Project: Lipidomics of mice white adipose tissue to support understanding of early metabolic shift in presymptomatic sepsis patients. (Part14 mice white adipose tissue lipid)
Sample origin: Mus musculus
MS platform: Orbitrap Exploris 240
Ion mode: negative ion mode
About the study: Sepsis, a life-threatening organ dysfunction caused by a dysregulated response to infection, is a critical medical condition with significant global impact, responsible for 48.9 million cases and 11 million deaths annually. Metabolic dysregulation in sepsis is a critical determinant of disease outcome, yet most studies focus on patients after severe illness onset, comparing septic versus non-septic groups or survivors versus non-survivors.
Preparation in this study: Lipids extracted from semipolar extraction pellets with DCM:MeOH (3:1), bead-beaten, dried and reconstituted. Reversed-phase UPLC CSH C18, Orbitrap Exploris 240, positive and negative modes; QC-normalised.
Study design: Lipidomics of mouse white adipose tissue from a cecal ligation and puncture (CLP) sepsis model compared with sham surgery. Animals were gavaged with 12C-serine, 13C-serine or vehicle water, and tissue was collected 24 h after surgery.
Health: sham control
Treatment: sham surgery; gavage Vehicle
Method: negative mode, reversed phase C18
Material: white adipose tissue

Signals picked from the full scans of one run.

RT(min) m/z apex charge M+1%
5.23 217.866 3.3e5 - -
5.23 502.138 2.7e5 1 28
5.23 231.917 2.3e5 - -
5.25 297.047 4.2e5 1 16
5.25 774.038 1.6e5 - -
5.26 653.088 6.2e5 - -
5.26 849.111 2.6e5 1 53
5.26 209.834 2.1e5 - -
5.28 203.087 1.0e6 - -
5.28 207.837 5.5e5 - -
5.28 815.140 5.2e5 - -
5.28 903.114 3.5e5 1 84
5.28 310.931 1.9e5 - -
5.28 297.153 1.8e5 - -
5.28 783.537 1.7e5 - -
5.28 365.884 1.6e5 - -
5.29 802.122 4.6e5 1 64
5.29 744.051 4.6e5 1 74
5.29 816.142 4.6e5 1 56
5.29 654.088 4.5e5 - -
5.29 655.088 3.4e5 - -
5.29 203.074 3.1e5 - -
5.29 201.071 2.4e5 - -
5.29 828.154 1.9e5 1 74
5.29 294.885 1.7e5 - -
5.29 219.892 1.6e5 - -
5.30 833.034 4.3e5 1 85
5.30 876.037 3.1e5 1 78
5.30 938.042 2.0e5 1 67
5.30 700.491 1.9e5 - -
5.30 928.013 1.8e5 - -
5.31 831.112 2.5e5 1 78
5.31 841.523 2.1e5 - -
5.32 782.533 3.8e5 - -
5.32 745.550 3.2e5 1 46
5.32 929.016 2.0e5 1 82
5.32 760.512 1.6e5 - -
5.33 771.517 2.1e5 1 77
5.34 848.545 6.5e5 1 53
5.34 588.201 2.4e5 - -
